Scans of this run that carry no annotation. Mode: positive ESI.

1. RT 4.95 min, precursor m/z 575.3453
# mz abundance
97.1022 15
109.1006 11
125.0948 30
153.0898 13
171.0977 19
189.1110 27
193.1223 16
215.1271 10
227.1277 100
229.1427 10
239.1617 10
245.1391 38
293.2153 15
369.2252 45
387.2368 73
388.2402 14
397.2204 12
399.2361 14
415.2355 49
416.2250 13
537.3494 17
539.3186 26
540.3307 14
555.3484 14
557.3309 61
558.3314 15
573.2962 17
573.3406 17

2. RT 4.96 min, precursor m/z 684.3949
# mz abundance
101.0610 15
121.0658 9
123.0860 10
125.0966 17
133.0950 14
167.1046 16
189.1126 17
199.1292 13
215.1266 20
221.1475 11
239.1622 11
251.1361 9
273.1471 8
273.2225 12
293.2173 10
295.1571 12
296.2360 11
321.2527 13
437.2614 10
509.2132 9
605.3563 13
622.3388 10
679.9191 9
681.3604 61
682.3530 49
682.4282 16
682.8927 9
684.3970 100

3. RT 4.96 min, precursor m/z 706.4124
# mz abundance
89.0616 17
127.0762 12
135.1160 14
137.1385 15
139.0765 17
149.0910 12
184.0720 29
191.1431 15
193.1036 17
208.1320 14
215.1199 23
221.1513 15
227.1298 19
263.1289 14
349.2121 12
367.2156 14
373.1596 12
393.2221 17
403.1976 13
439.1876 14
645.3649 15
687.3897 19
691.4036 16
703.3956 60
703.4326 61
703.8969 16
704.4451 29
706.4124 100

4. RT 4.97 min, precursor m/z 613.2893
# mz abundance
89.0623 17
107.0740 13
135.0816 13
151.1167 18
189.1162 23
218.1539 15
227.0629 13
227.1246 24
229.1521 15
239.1675 14
245.0718 18
263.0824 20
264.0871 15
301.0958 17
355.2120 17
363.2150 16
423.2009 21
425.1899 50
427.2335 15
455.2311 14
569.3082 13
583.3144 13
593.3386 17
597.3268 19
610.3202 13
610.8613 13
611.3196 100
613.2924 85

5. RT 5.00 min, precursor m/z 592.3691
# mz abundance
125.0982 36
155.1029 22
171.1047 42
172.1082 23
213.1165 21
227.1284 80
245.1405 45
369.2280 94
370.2342 26
387.2383 100
388.2368 42
397.2281 31
401.2094 26
401.2400 24
405.2363 24
409.2177 66
415.2287 47
437.2190 42
539.3233 48
540.3291 21
557.3314 86
558.3367 34
575.3630 34
589.2983 29
589.3394 51
589.3720 59
590.3154 27
590.3490 29

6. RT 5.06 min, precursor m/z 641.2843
# mz abundance
85.0684 6
89.0564 6
107.0862 7
125.0969 23
171.0996 7
179.1057 13
179.1399 6
191.1045 6
199.1358 7
227.0618 13
227.1269 27
245.0701 25
253.1965 7
263.0839 38
264.0822 9
285.1068 7
402.2213 8
416.1589 7
453.1805 35
454.1884 8
455.1999 8
469.2387 11
471.1880 19
625.3298 9
638.3499 19
638.3922 13
639.3430 27
641.2894 100

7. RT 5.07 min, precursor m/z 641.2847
# mz abundance
123.0801 4
171.1027 5
189.1087 4
199.1347 4
221.1192 4
227.0593 10
227.1272 32
228.1319 4
237.1443 4
245.0708 10
263.0816 11
301.0933 4
328.1916 4
345.1906 5
383.1734 4
401.2184 4
453.1780 23
454.1736 4
455.2272 5
471.1859 19
472.1909 7
625.3435 4
637.3774 4
638.3724 5
638.4133 5
639.3397 25
639.4290 4
641.2833 100

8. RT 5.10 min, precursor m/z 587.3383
# mz abundance
89.0456 18
125.0979 20
135.0759 18
137.0589 17
159.1181 28
171.0975 20
179.1093 18
187.1154 19
189.1176 19
213.1078 19
227.1268 63
240.1700 19
279.2302 18
335.2146 18
339.2534 17
387.2398 24
397.2201 35
427.2299 36
537.3572 20
551.3039 22
553.3323 25
567.3083 49
569.3320 56
570.3317 18
584.3450 26
584.3824 23
584.8099 19
585.3246 100

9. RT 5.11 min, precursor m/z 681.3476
# mz abundance
89.0597 3
125.0975 3
133.0844 4
184.0722 5
199.1367 5
215.1253 9
245.0700 3
267.1204 5
381.2433 3
399.2318 3
409.2619 3
437.2435 5
476.2531 3
493.2434 8
643.3793 3
647.3153 3
661.4404 5
662.3983 4
662.4370 4
664.3707 3
677.8879 3
678.3085 5
678.3961 20
678.9006 8
679.3252 9
679.3993 20
679.4617 51
681.3482 100

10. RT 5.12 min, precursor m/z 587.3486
# mz abundance
95.0845 21
145.1000 16
153.0906 18
157.0802 25
171.1009 30
189.0955 19
189.1134 29
213.1125 22
227.1275 54
229.1439 20
257.1398 16
347.1821 19
381.2289 22
383.2199 16
387.2377 20
397.2274 20
399.2434 31
401.2208 26
409.2275 21
423.2418 26
551.3224 40
555.3172 23
569.3221 34
571.3563 19
584.3463 27
585.3328 100
585.3826 24
587.3400 88

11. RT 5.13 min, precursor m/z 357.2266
# mz abundance
83.0858 17
107.0838 19
119.0806 9
127.1125 13
129.0840 12
139.0455 9
149.1347 20
151.1113 9
165.1278 9
175.0963 22
175.1496 12
179.0780 9
187.1461 9
198.9628 11
219.1311 12
227.0650 10
229.1995 9
245.0750 9
265.2126 13
286.2124 9
329.1465 14
340.2884 12
342.2260 11
346.1786 10
355.1908 11
355.2213 11
355.2668 16
357.2232 100

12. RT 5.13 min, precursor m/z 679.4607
# mz abundance
81.0698 6
127.1100 7
133.0854 9
184.0741 15
189.1092 9
192.1123 7
199.1283 6
201.1153 7
209.1169 8
215.1345 8
275.2022 6
333.1705 8
433.2098 6
453.2501 10
455.2514 7
493.2335 10
591.3399 6
623.3410 7
675.8868 12
676.3751 28
676.4272 10
676.4883 11
676.8758 8
677.3263 18
677.3890 34
677.8492 6
677.8921 7
679.4590 100

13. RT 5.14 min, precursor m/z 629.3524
# mz abundance
97.1029 15
135.0766 17
143.1041 12
171.1034 12
189.1111 13
215.1347 13
227.1286 21
239.1606 16
245.1387 24
299.1547 14
316.2833 14
369.2236 23
370.2371 17
387.2411 27
388.2375 19
437.2093 13
441.2468 39
453.2504 12
469.2412 29
470.2422 17
595.3508 19
611.3445 50
612.3488 26
625.3262 14
625.3554 17
626.3273 100
627.3315 45
629.3488 65

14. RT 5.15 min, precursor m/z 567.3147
# mz abundance
97.0985 8
107.0869 9
121.1012 8
123.0796 8
133.0888 11
135.1176 8
139.1082 8
143.1055 10
149.0953 9
209.1268 8
263.0808 9
279.2311 11
295.2214 8
323.2620 8
324.2635 8
331.1570 8
364.2164 8
371.2102 8
390.1946 9
395.2307 9
409.2174 14
413.2337 8
437.2258 8
549.3371 8
564.3399 35
565.3056 42
565.3716 62
567.3211 100

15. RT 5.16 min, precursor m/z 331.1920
# mz abundance
79.0502 6
85.0666 6
87.0459 6
99.9858 6
117.0686 7
135.0851 13
141.0925 9
163.1160 5
165.0978 6
184.0980 9
193.1947 6
196.0658 7
211.1458 9
219.1446 9
219.2382 5
241.0738 6
241.1644 6
245.0706 6
265.2210 6
267.1884 7
271.2020 7
283.1096 7
291.2020 7
295.1969 6
296.2242 6
329.1739 6
329.2171 7
331.1877 100

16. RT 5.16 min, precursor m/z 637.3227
# mz abundance
89.0609 13
133.0868 29
171.1328 12
182.1296 12
199.1492 17
203.0963 12
215.1338 15
224.1002 10
225.1032 13
227.1320 16
262.1625 11
323.2589 17
333.2022 15
375.2116 10
387.1974 11
400.2407 12
449.2161 25
453.2625 13
479.2374 14
579.3575 15
619.3538 18
631.3922 12
633.8469 10
634.3677 98
634.4377 13
634.8807 27
635.3741 100
637.3193 79

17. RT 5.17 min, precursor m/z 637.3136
# mz abundance
89.0614 11
133.0818 21
135.0725 10
169.1232 14
193.0797 11
195.1359 10
196.1023 11
197.0827 11
199.1292 16
211.0975 10
227.1296 9
257.1905 9
270.1552 9
283.1832 10
285.1755 10
291.1567 10
307.1576 12
339.2477 13
371.1822 10
389.2297 11
403.2563 10
493.7881 10
603.3875 12
634.2239 9
634.3721 100
634.8809 42
635.3719 81
637.3095 83

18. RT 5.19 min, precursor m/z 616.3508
# mz abundance
89.0612 24
109.0983 23
125.0941 28
133.0951 39
137.0930 23
189.1136 24
213.1125 29
227.1276 64
244.9247 26
267.9471 28
289.9449 27
331.9533 48
393.9807 39
409.2175 40
415.2322 35
427.2340 40
475.9918 52
540.0120 25
579.3220 52
581.3495 30
595.3423 25
597.3289 62
599.3350 23
612.8502 45
613.2748 30
613.3568 100
613.8694 41
614.3583 79

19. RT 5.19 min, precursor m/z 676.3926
# mz abundance
89.0615 48
119.0817 45
149.1342 41
151.1131 41
161.0886 39
173.1174 41
215.1235 72
227.1278 52
228.1382 37
267.1624 45
313.2188 38
317.1663 43
323.2550 42
335.2152 51
343.1833 39
367.2076 46
375.1926 37
412.2444 36
415.2329 57
468.2338 49
545.3383 42
619.3602 40
638.4067 45
656.3795 44
673.3410 82
673.4055 100
673.8843 53
674.3740 68

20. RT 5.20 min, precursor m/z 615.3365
# mz abundance
87.0430 10
133.1000 12
145.1022 9
157.0842 11
173.1139 11
177.1142 9
189.1082 13
193.1264 11
215.1311 16
225.1483 12
227.1269 29
231.1364 9
283.1836 9
409.2231 20
415.2306 13
425.2520 10
427.2312 18
517.3196 11
579.3030 17
589.3682 10
595.3085 14
596.3339 10
597.3284 21
599.3508 18
612.3532 92
612.8524 37
613.3572 100
613.4279 10

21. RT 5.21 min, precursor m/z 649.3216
# mz abundance
109.0985 9
163.0351 11
183.1375 9
189.1122 10
199.1353 10
209.1182 8
245.1264 9
249.1130 11
267.1576 9
327.1957 8
335.2149 19
347.1779 8
371.2325 8
429.2422 8
439.2047 9
461.2137 11
463.2570 10
463.3354 10
468.3340 8
471.2530 9
633.3829 9
634.8784 8
646.3040 12
646.4086 41
647.3345 27
647.3979 27
647.4266 34
649.3225 100

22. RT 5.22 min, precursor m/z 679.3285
# mz abundance
133.0871 8
139.1110 9
147.1187 12
177.1097 9
184.0730 34
185.0775 10
189.1157 10
259.2085 8
267.2035 8
283.0818 9
305.2155 8
309.2052 8
335.2171 13
363.1746 10
371.2157 8
416.2483 9
491.2193 16
641.3818 9
647.4482 9
663.4610 8
675.3859 9
676.3714 29
676.4219 8
676.8795 12
677.3162 23
677.4034 64
677.4385 42
679.3320 100

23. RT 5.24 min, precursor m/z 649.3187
# mz abundance
89.0578 6
133.0860 5
139.0754 6
152.0462 4
157.0854 5
157.1214 7
177.1130 5
227.1320 8
228.1234 6
235.0938 5
239.1590 5
249.1021 5
348.2173 5
349.1645 6
423.2000 6
423.2403 6
461.2286 7
473.6767 4
475.2306 6
497.2112 4
633.3628 5
645.4160 5
646.3384 7
646.4123 20
646.8527 4
647.3531 17
647.4309 11
649.3245 100

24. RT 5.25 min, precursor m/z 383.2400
# mz abundance
81.0696 9
92.0658 12
99.0805 9
107.0509 9
109.0990 9
135.0872 11
145.1024 8
149.0882 12
173.1406 11
196.0941 9
199.1281 10
211.1512 9
222.1613 8
235.0857 9
235.1121 15
245.0677 15
275.2000 12
277.2088 8
291.1467 9
291.2075 10
313.1819 10
329.1107 14
331.2281 9
351.1836 9
365.2385 10
366.2244 8
381.2265 13
383.2426 100

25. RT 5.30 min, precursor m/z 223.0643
# mz abundance
91.0551 25
109.1029 18
127.1146 23
149.0163 23
149.1001 26
151.1113 18
154.0547 24
167.1145 22
169.0037 15
169.1019 18
179.0847 36
186.0321 52
190.9989 45
198.9533 18
206.0848 18
207.0229 27
209.0110 32
223.0639 100

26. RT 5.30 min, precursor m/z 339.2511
# mz abundance
105.0665 6
123.0433 5
125.0624 6
133.0985 5
152.0827 6
165.1194 7
167.1468 6
179.0635 9
186.0745 6
194.0943 7
205.0835 7
211.1296 5
212.1741 6
225.1089 6
235.1321 6
237.1115 6
255.2238 5
257.0653 5
299.1687 6
303.1578 6
306.2083 6
323.1938 6
337.0876 14
337.1327 8
337.1595 9
337.1935 7
337.2373 18
339.2497 100

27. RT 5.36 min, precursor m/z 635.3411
# mz abundance
97.0623 7
177.1217 10
189.1084 7
199.1353 9
223.0939 7
227.1257 8
250.1149 7
307.2676 6
311.1740 7
319.2314 10
324.2629 8
325.2751 6
327.2349 6
443.3256 7
447.2263 9
568.3273 8
614.3642 8
618.3982 7
619.3759 7
631.4188 6
631.8763 8
632.3087 7
632.3696 10
632.4238 6
632.4783 7
632.8679 10
633.3690 49
635.3448 100

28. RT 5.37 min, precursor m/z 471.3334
# mz abundance
93.0685 4
123.0435 5
124.9865 4
133.0988 8
137.1293 6
157.1069 4
165.1254 5
193.1056 4
197.1340 5
238.1084 8
239.1795 4
271.1588 4
275.1975 6
281.2216 4
285.1874 8
307.0952 6
390.1717 5
405.1546 4
428.2029 6
435.2953 9
435.3280 11
436.3432 8
454.3353 5
468.2927 9
468.3188 7
469.2675 7
469.3282 11
471.3297 100

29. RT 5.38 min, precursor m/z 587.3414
# mz abundance
97.0992 17
109.1036 17
125.0954 22
133.0868 25
155.1048 22
171.0996 28
189.1151 28
215.1281 29
227.1286 100
228.1221 30
245.1379 21
246.1597 17
375.2195 19
381.2301 28
397.2206 62
398.2234 23
399.2433 93
401.2383 18
407.3337 18
415.2298 57
569.3361 81
570.3354 32
577.8317 19
578.8470 18
584.3199 40
584.3834 20
585.3427 53
587.3360 61

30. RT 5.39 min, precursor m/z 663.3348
# mz abundance
107.0860 6
125.0955 5
153.0907 4
171.1027 4
184.0735 7
185.1298 4
189.1229 4
209.1188 4
223.1337 4
249.1156 11
289.1696 5
295.1472 4
305.1642 4
307.1999 4
317.1696 4
335.2262 3
337.2308 3
349.1990 5
355.2159 4
437.2094 8
475.2279 18
475.3411 3
611.3704 4
615.3821 4
626.3726 4
660.3759 9
661.3929 21
663.3336 100

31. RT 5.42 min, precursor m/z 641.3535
# mz abundance
97.1038 10
135.0813 11
143.1077 10
163.1091 13
171.0904 13
177.1095 13
189.1086 21
215.1280 10
227.1292 100
228.1335 20
283.1546 9
301.1023 13
325.2715 13
337.2403 14
349.1643 11
397.2253 45
415.2257 29
416.2336 15
453.2498 78
454.2534 26
455.2718 11
623.3428 39
624.3430 19
625.3597 14
638.3661 22
638.8665 11
639.3591 35
641.3629 26

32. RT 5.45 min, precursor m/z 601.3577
# mz abundance
123.1131 19
124.1175 18
125.0978 33
133.0876 20
133.1068 20
151.1169 18
167.1078 22
171.0995 33
189.1114 36
213.1092 25
217.0775 19
227.1255 75
289.1732 20
395.2462 18
397.2269 63
413.2538 62
414.2595 28
415.2362 81
416.2296 29
463.2763 23
583.3481 100
584.3492 47
585.3253 25
586.3499 24
598.3365 30
598.8284 23
599.3403 80
599.4806 19

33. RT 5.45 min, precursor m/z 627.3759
# mz abundance
89.0609 15
107.0838 12
125.0950 15
135.1160 21
169.1275 13
187.1159 16
209.1294 12
215.1387 12
227.1265 42
251.1794 14
315.1973 34
325.2744 29
337.1885 12
415.2310 22
416.2224 12
439.2666 21
440.2682 12
609.3432 13
620.3668 11
623.8484 13
624.0367 50
624.3468 100
624.8544 12
625.0418 12
625.2422 16
625.3132 62
625.3596 47
627.3686 29

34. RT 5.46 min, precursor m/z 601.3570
# mz abundance
121.0997 15
123.0827 12
125.0969 18
133.0983 27
153.0890 14
167.1067 15
189.1158 20
193.1218 20
215.1256 18
227.1272 65
228.1337 14
245.1378 17
247.1661 13
277.2137 17
397.2211 31
398.2296 20
399.2397 15
413.2555 64
414.2483 21
415.2324 61
416.2341 34
583.3427 40
585.3256 17
598.3113 18
598.3645 31
599.3519 100
599.4201 25
601.3617 52

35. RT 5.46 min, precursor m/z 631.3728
# mz abundance
119.0891 17
125.0990 24
133.0992 18
149.1296 15
167.1025 16
171.0980 22
187.0977 21
195.0853 16
199.1348 16
199.1591 18
227.1250 18
255.1466 15
261.2189 21
295.2261 19
315.1955 100
316.2043 16
337.2383 27
375.2097 18
397.2163 42
415.2229 28
419.2357 15
429.2515 18
443.2733 35
593.3074 18
596.3546 16
614.3565 20
629.3600 34
629.3959 48

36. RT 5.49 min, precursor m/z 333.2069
# mz abundance
93.0801 8
99.0823 7
111.0794 8
135.0815 8
157.0188 10
183.1066 9
184.0764 8
193.1231 7
199.0668 7
200.1198 7
209.1442 7
225.1227 7
231.0524 8
232.0350 10
235.1243 7
242.1214 12
263.1825 8
272.0919 7
275.2066 8
276.0541 8
313.2151 9
315.1777 8
316.2012 11
317.2150 16
321.9895 8
323.7010 9
331.1969 14
333.2030 100

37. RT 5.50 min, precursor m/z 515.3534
# mz abundance
107.0888 2
118.0857 3
135.1218 2
161.1299 2
169.0796 3
181.1200 4
209.1588 3
217.1437 2
223.1355 3
225.1105 3
261.0706 3
277.1059 2
278.2184 3
305.1570 3
315.1948 3
319.1492 2
321.2529 3
355.2655 3
371.1992 2
375.1701 3
445.3719 3
487.2921 3
501.2923 3
511.8884 2
512.2921 4
512.3308 7
513.3320 28
515.3540 100

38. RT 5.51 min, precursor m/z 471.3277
# mz abundance
89.0615 8
91.0565 3
95.0861 4
97.0985 3
127.1130 4
135.1105 3
145.0163 3
147.0805 3
159.1187 5
181.1098 5
185.1220 3
188.1165 6
234.0935 5
267.1685 3
281.1473 4
311.1659 3
319.0900 4
333.2692 3
337.1801 3
349.0923 5
436.3181 4
437.3486 3
453.2651 4
456.3063 3
468.2932 5
469.2496 6
469.3122 20
471.3276 100

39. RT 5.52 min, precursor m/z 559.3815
# mz abundance
133.0836 3
143.1065 6
147.0688 2
169.0861 4
185.1332 3
199.1310 3
213.1142 5
227.1355 2
241.1565 3
275.1663 4
279.2489 3
297.2546 3
357.2343 3
369.2291 4
415.2490 3
452.9324 3
463.2750 3
523.3546 3
539.3381 4
539.3566 4
541.3638 4
543.2958 3
543.3545 4
556.3569 7
556.3972 3
557.3671 22
557.8216 3
559.3818 100

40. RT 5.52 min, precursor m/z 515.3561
# mz abundance
111.0788 2
143.0608 2
161.0629 2
168.0308 2
173.1107 2
201.1642 3
205.1267 2
233.0715 2
242.0697 2
247.1164 3
291.1942 2
305.2425 2
316.2069 3
327.1580 3
341.6639 2
352.7292 2
357.2148 3
361.1862 3
419.2404 2
449.2250 3
459.3096 2
470.3292 3
497.2879 5
512.2832 5
512.3423 6
513.2898 10
513.3328 24
515.3538 100

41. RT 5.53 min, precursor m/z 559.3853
# mz abundance
79.0553 3
121.1071 4
131.0863 4
165.0900 3
169.1242 4
185.1284 3
189.1164 3
191.1045 4
229.1047 4
245.1393 4
249.1416 4
281.2428 4
291.1933 5
296.2293 3
337.2384 4
369.2242 3
393.7935 3
404.2088 4
423.3055 3
521.3356 4
539.3193 5
542.3422 5
545.3217 4
556.3504 8
557.3170 16
557.3742 20
557.8192 3
559.3813 100

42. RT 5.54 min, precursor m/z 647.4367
# mz abundance
81.0673 5
109.1037 5
121.0686 7
127.1111 5
133.0902 7
149.1297 6
171.0344 5
189.1686 5
215.1272 5
227.1291 7
317.1689 5
335.2213 7
365.1713 5
371.2223 7
421.3041 5
441.2855 6
479.3128 5
517.3012 6
521.7901 5
535.2999 5
607.3367 5
609.3659 6
609.4225 6
644.3770 8
644.9178 4
645.4038 38
645.8718 8
647.4364 100

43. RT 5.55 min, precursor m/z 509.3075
# mz abundance
89.0612 8
125.0269 6
125.0983 7
135.1153 6
167.1025 8
177.1507 6
223.1311 6
223.2045 8
243.1352 9
247.1725 8
251.1025 8
270.1570 6
275.1978 7
299.2318 8
322.0924 6
325.2751 7
329.1454 6
340.1424 6
348.1555 6
371.2269 6
429.7499 6
473.7264 8
491.2842 11
491.3281 7
493.0463 6
506.3213 14
507.2903 39
509.3118 100

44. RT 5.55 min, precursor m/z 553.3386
# mz abundance
109.0990 5
111.0784 11
133.0746 5
150.0952 8
151.1105 10
177.1101 9
179.1073 5
209.1407 5
221.1496 5
239.1616 8
245.0672 5
266.1988 6
283.1851 5
285.0812 5
337.2312 5
345.2093 5
369.1776 8
385.2281 6
438.2450 6
457.3209 5
535.3399 8
536.3354 15
550.3365 5
550.3639 5
550.8284 6
551.2861 28
551.3207 40
553.3353 100

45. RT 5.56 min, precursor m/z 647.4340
# mz abundance
95.0895 16
115.0401 12
149.0886 12
184.0848 14
189.1109 12
199.1325 10
201.1060 11
215.1290 10
237.1428 10
269.1393 12
291.1910 9
302.1768 11
331.1869 15
333.2050 24
340.2037 10
401.2277 9
405.2720 9
457.2626 12
470.3143 10
471.3517 11
489.2605 13
627.4256 13
636.8868 10
644.3751 28
645.3440 41
645.4063 78
645.8736 13
647.4267 100

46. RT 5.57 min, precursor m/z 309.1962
# mz abundance
81.0677 9
95.0512 7
99.0838 5
109.1017 5
113.0953 4
123.0472 5
139.0417 7
139.1163 5
141.1309 5
147.1177 4
151.0668 4
151.1131 9
155.1169 5
165.1248 8
179.1085 9
193.1217 100
194.1220 18
205.1254 5
207.1363 14
249.1353 6
275.2031 11
288.1225 5
291.1881 11
292.2032 7
293.2055 9
307.1540 7
307.1807 7
307.2253 6

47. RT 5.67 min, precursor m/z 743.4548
# mz abundance
99.0456 20
125.0966 30
133.0872 52
135.0782 21
143.1083 25
177.1218 21
184.0774 30
189.1299 32
199.1330 24
227.1275 100
227.2020 53
237.1279 19
259.1520 20
293.2082 21
397.2216 25
399.2395 55
415.2355 44
416.2209 22
438.2649 30
455.2672 30
551.3255 23
590.3528 21
689.4301 20
707.4115 27
725.4361 26
740.4235 27
741.4164 65
741.9269 22

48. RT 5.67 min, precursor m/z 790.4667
# mz abundance
133.0889 12
155.1012 13
177.0684 15
185.1174 13
189.1061 12
197.1205 13
209.0870 14
215.1283 17
227.2017 76
228.1987 22
293.2176 14
321.2464 27
323.2039 14
327.2083 16
349.1794 27
439.2541 16
467.2083 17
607.3068 14
779.9553 15
786.4648 29
787.4553 72
787.9344 31
788.0228 17
788.4480 74
788.5502 16
788.7728 16
788.9569 20
790.4560 100

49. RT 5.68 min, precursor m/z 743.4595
# mz abundance
125.0917 22
125.1047 19
133.0855 32
157.0895 19
177.1124 22
189.1141 32
215.1292 29
227.1304 100
227.2016 36
228.2060 21
245.1389 18
267.1610 22
275.1991 24
301.1684 20
397.2224 28
399.2372 36
415.2299 41
416.2364 18
419.2415 26
437.2538 44
439.2666 18
569.3344 20
571.3218 28
707.4293 22
725.4441 24
740.4407 34
741.4380 53
741.9210 28

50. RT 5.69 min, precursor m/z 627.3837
# mz abundance
89.0643 8
133.1053 6
139.1160 7
173.1364 9
189.1065 6
195.1399 6
227.1240 15
227.2022 16
251.1836 7
263.2113 6
281.2444 12
307.2658 25
349.1968 9
366.8795 6
437.2372 7
467.2763 7
585.3778 8
607.3855 21
607.8729 8
609.3256 6
624.0281 29
624.3828 28
624.5060 6
624.8794 15
625.0288 9
625.3646 58
625.8802 27
627.3829 100

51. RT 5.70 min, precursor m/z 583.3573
# mz abundance
99.0415 8
127.1144 12
133.0878 14
144.0795 10
152.1210 14
183.1686 10
195.1057 12
215.1313 7
227.1276 11
227.1865 9
245.2266 14
273.0968 9
281.2475 10
307.2549 21
308.2723 18
317.1721 9
353.2192 11
373.2180 8
399.2432 9
431.2118 9
563.3495 14
563.8616 9
571.8436 8
580.3472 64
580.8479 21
581.3480 64
581.8411 19
583.3569 100
